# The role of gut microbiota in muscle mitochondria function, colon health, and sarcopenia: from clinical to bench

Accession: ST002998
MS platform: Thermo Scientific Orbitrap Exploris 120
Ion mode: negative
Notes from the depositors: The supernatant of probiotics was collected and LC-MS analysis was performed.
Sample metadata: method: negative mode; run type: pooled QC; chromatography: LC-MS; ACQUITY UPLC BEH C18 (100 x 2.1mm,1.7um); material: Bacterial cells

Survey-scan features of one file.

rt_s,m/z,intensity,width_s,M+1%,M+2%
215,300.1,3.6e5,5,-,-
215,283.3,3.2e5,8,-,-
215,673.3,2.9e5,3,-,-
215,654.4,2.8e5,4,-,-
215,991.5,2.6e5,3,-,-
215,529.3,2.6e5,7,-,-
215,383.2,2.4e5,4,-,-
215,135.0,2.4e5,7,-,-
215,214.0,2.3e5,3,-,-
215,324.1,2.3e5,3,-,-
215,858.9,2.2e5,3,-,-
215,738.3,1.9e5,3,-,-
215,716.3,1.8e5,8,-,-
215,794.9,1.8e5,5,-,-
215,600.3,1.7e5,7,-,-
215,684.3,1.6e5,5,-,-
215,844.4,1.4e5,6,-,-
215,794.4,1.3e5,5,-,-
216,626.3,1.7e6,3,38,-
216,100.0,9.5e5,3,-,-
216,276.1,6.4e5,3,-,-
216,301.1,6.0e5,3,-,-
216,757.4,5.2e5,3,-,-
216,217.1,5.1e5,7,-,-
216,257.1,4.1e5,3,-,-
216,85.0,3.6e5,9,-,-
216,568.3,2.5e5,2,-,-
216,648.3,1.8e5,4,-,-
216,204.0,1.8e5,8,-,-
216,681.3,9.0e4,3,-,-
217,360.2,1.5e6,5,-,-
217,307.1,1.4e6,5,-,-
217,414.2,1.2e6,3,-,-
217,401.1,1.0e6,3,-,-
217,676.3,9.6e5,5,-,-
217,254.1,8.5e5,3,-,-
217,309.1,8.5e5,3,14,-
217,457.2,5.5e5,10,-,-
217,632.2,5.0e5,3,-,-
217,635.3,4.7e5,4,-,-
217,611.3,3.2e5,4,-,-
217,236.1,2.9e5,5,-,-
217,1126.1,2.0e5,3,51,-
217,1126.6,1.4e5,5,-,-
217,786.9,1.3e5,5,-,-
217,787.4,1.2e5,6,-,-
217,884.4,1.1e5,3,-,-
217,483.2,1.1e5,3,-,-
217,396.1,1.0e5,5,-,-
217,356.1,2.2e6,4,17,-
217,303.1,1.9e6,3,-,-
217,157.0,1.7e6,3,-,-
217,376.7,1.5e6,3,-,-
217,228.1,1.5e6,3,-,-
217,282.1,9.1e5,3,-,-
217,672.3,4.4e5,4,-,-
217,676.8,3.2e5,3,-,-
217,775.4,2.9e5,4,39,-
217,739.4,1.2e5,7,-,-
218,427.2,7.1e5,4,-,-
218,240.1,4.6e5,3,-,-
218,546.2,2.1e5,7,-,-
218,869.1,1.9e5,3,-,-
218,801.9,1.8e5,6,-,-
218,537.2,1.6e5,3,-,-
219,375.2,1.9e6,3,-,-
219,112.0,1.5e6,4,-,-
219,305.6,1.3e6,3,-,-
219,348.1,8.3e5,3,-,-
219,209.1,6.1e5,7,-,-
219,306.1,5.0e5,2,-,-
219,633.3,4.2e5,3,-,-
219,722.9,3.7e5,4,38,-
219,329.2,3.5e5,3,-,-
219,554.3,2.8e5,5,42,-
219,494.7,1.8e5,3,-,-
219,733.3,1.5e5,3,-,-
219,693.3,1.2e5,3,-,-
219,83.6,1.2e5,3,-,-
219,810.4,1.0e5,3,-,-
219,869.5,9.8e4,4,-,-
219,169.1,8.3e4,3,-,-
219,258.1,1.4e6,4,-,-
219,497.2,7.1e5,3,27,-
219,295.1,5.9e5,3,-,-
219,431.2,4.6e5,6,-,-
219,774.9,3.8e5,3,-,-
219,723.4,3.3e5,3,-,-
219,368.1,3.2e5,6,-,-
219,392.2,3.0e5,5,-,-
219,421.7,2.5e5,4,-,-
219,583.8,2.2e5,3,-,-
219,219.1,2.0e5,9,-,-
219,419.2,2.0e5,3,-,-
219,671.3,1.8e5,3,-,-
219,237.1,1.8e5,3,-,-
219,852.4,1.6e5,4,-,-
219,467.2,1.5e5,11,-,-
219,397.2,1.3e5,6,-,-
219,829.4,7.7e4,3,-,-
220,217.0,1.1e6,3,-,-
220,125.0,1.1e6,3,-,-
220,475.2,9.2e5,3,33,-
220,251.1,8.5e5,3,-,-
220,205.0,8.3e5,4,15,22
220,417.2,7.7e5,4,-,-
220,381.2,6.9e5,3,-,-
220,571.1,6.8e5,2,-,-
220,276.1,6.1e5,3,-,-
220,255.2,5.9e5,5,19,-
220,333.1,5.7e5,3,-,-
220,349.1,4.8e5,3,-,-
220,248.0,4.6e5,5,-,-
220,286.1,4.5e5,3,-,-
220,447.2,3.9e5,5,-,-
220,382.1,3.5e5,5,-,-
220,486.3,3.4e5,3,-,-
220,413.1,3.3e5,11,-,-
220,552.2,3.1e5,3,-,-
220,492.2,3.1e5,5,-,-
220,284.2,3.0e5,5,-,-
220,774.4,2.9e5,4,-,-
220,593.3,2.7e5,5,-,-
220,556.3,2.2e5,3,-,-
220,500.3,2.1e5,5,-,-
220,140.0,2.0e5,3,-,-
220,606.3,1.9e5,4,-,-
220,573.3,1.4e5,7,-,-
220,325.1,1.2e5,7,-,-
220,590.8,1.0e5,5,-,-
220,667.3,1.0e5,4,-,-
220,113.0,2.3e6,3,-,-
220,403.1,2.1e6,3,21,-
220,275.1,1.3e6,3,-,-
220,550.3,1.0e6,3,31,-
220,143.0,8.6e5,3,-,-
220,484.2,8.0e5,3,-,-
220,308.1,7.9e5,3,-,-
220,699.3,7.0e5,3,29,-
220,285.1,6.8e5,3,-,-
220,439.2,5.9e5,3,-,-
220,225.1,5.6e5,3,-,-
220,186.0,5.5e5,4,-,-
220,257.1,4.8e5,3,-,-
220,393.1,4.2e5,2,-,-
220,361.1,4.2e5,4,-,-
220,443.2,3.5e5,4,-,-
220,541.2,3.3e5,9,-,-
220,429.2,3.2e5,4,-,-
220,261.1,3.2e5,3,-,-
220,95.0,3.0e5,4,-,-
220,315.0,2.7e5,7,-,-
220,499.2,2.6e5,3,45,-
220,315.2,2.6e5,4,-,-
220,504.2,2.2e5,3,-,-
220,710.3,2.1e5,4,-,-
220,153.0,1.9e5,4,-,-
220,521.2,1.7e5,4,53,-
220,75.3,1.5e5,4,-,-
220,408.2,1.4e5,4,-,-
220,591.3,1.4e5,3,-,-
220,479.2,1.2e5,4,-,-
220,269.1,8.3e4,9,-,-
220,136.1,7.9e4,5,-,-
221,640.3,2.4e6,3,35,8
221,373.2,1.7e6,5,-,-
221,302.1,1.6e6,5,-,-
221,576.2,1.4e6,3,25,-
221,421.2,1.3e6,10,21,-
221,548.1,1.0e6,4,-,-
221,337.1,8.2e5,5,-,-
221,279.1,6.9e5,3,-,-
221,227.1,6.2e5,3,-,-
221,419.7,5.6e5,3,-,-
221,201.1,5.4e5,4,-,-
221,840.4,4.4e5,3,38,-
221,465.2,3.1e5,4,-,-
221,203.1,3.1e5,6,-,-
221,281.1,3.0e5,3,-,-
221,137.0,2.9e5,5,-,-
221,580.3,2.8e5,3,-,-
221,995.5,2.8e5,4,61,-
221,426.7,2.4e5,4,-,-
221,93.0,1.8e5,3,-,-
221,72.0,1.6e5,3,-,-
221,478.2,1.5e5,4,-,-
221,497.7,1.4e5,4,-,-
221,600.3,1.3e5,3,-,-
221,395.2,8.0e4,7,-,-
222,569.3,1.9e6,3,27,-
222,176.1,1.6e6,4,-,-
222,218.0,1.2e6,4,-,-
222,230.1,8.4e5,4,-,-
222,656.3,5.3e5,3,-,-
222,688.3,4.1e5,3,25,-
222,309.1,3.7e5,4,-,-
222,396.2,3.3e5,6,-,-
222,298.1,3.2e5,5,-,-
222,413.2,3.1e5,7,-,-
222,252.1,3.1e5,4,-,-
